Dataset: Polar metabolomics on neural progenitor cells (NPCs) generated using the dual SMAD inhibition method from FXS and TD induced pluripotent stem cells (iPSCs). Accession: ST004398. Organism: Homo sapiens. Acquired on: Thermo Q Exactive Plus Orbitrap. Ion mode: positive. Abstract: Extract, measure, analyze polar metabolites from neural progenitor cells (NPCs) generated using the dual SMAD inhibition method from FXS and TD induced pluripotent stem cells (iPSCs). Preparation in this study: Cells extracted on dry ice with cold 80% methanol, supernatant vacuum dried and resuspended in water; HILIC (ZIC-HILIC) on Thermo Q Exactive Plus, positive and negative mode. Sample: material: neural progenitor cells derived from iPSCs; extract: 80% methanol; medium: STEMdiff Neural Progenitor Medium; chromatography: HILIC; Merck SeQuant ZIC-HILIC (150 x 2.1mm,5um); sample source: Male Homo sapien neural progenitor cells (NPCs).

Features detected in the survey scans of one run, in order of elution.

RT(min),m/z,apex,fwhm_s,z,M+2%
5.86,172.060,1.4e5,11,-,-
5.86,318.079,1.1e5,17,-,-
5.86,105.045,8.1e4,43,-,-
5.86,112.112,8.0e4,14,-,-
5.89,379.238,4.6e5,61,-,-
5.89,119.086,2.7e5,38,-,-
5.89,176.038,1.5e5,10,-,-
5.89,245.136,1.3e5,23,-,-
5.89,403.232,1.3e5,48,-,-
5.89,354.078,1.3e5,16,-,-
5.89,214.099,1.2e5,14,-,-
5.89,312.167,8.4e4,16,-,-
5.89,515.413,7.2e4,9,-,-
5.89,101.060,6.6e4,47,-,-
5.89,114.128,4.4e4,27,-,-
5.91,158.096,4.9e5,92,-,-
5.91,126.066,2.8e5,74,-,-
5.91,299.043,2.0e5,31,-,-
5.91,144.065,1.5e5,48,-,-
5.91,304.300,1.2e5,39,-,-
5.91,118.065,1.2e5,53,-,-
5.91,129.139,1.2e5,36,-,-
5.91,141.102,9.1e4,46,-,-
5.91,223.118,9.0e4,43,-,-
5.91,211.069,8.1e4,7,-,-
5.91,134.118,7.6e4,21,-,-
5.91,158.118,7.5e4,40,-,-
5.91,223.074,7.5e4,13,-,-
5.91,190.050,6.8e4,47,-,-
5.91,185.128,6.1e4,7,-,-
5.91,126.091,6.0e4,41,-,-
5.91,116.053,4.9e4,9,-,-
5.94,543.151,1.5e5,16,-,-
5.94,192.024,1.5e5,11,-,-
5.94,302.102,1.4e5,27,-,-
5.94,155.081,7.8e4,44,-,-
5.94,173.165,7.5e4,36,-,-
5.94,186.222,7.4e4,43,-,-
5.94,141.077,6.3e4,13,-,-
5.94,150.066,5.6e4,40,-,-
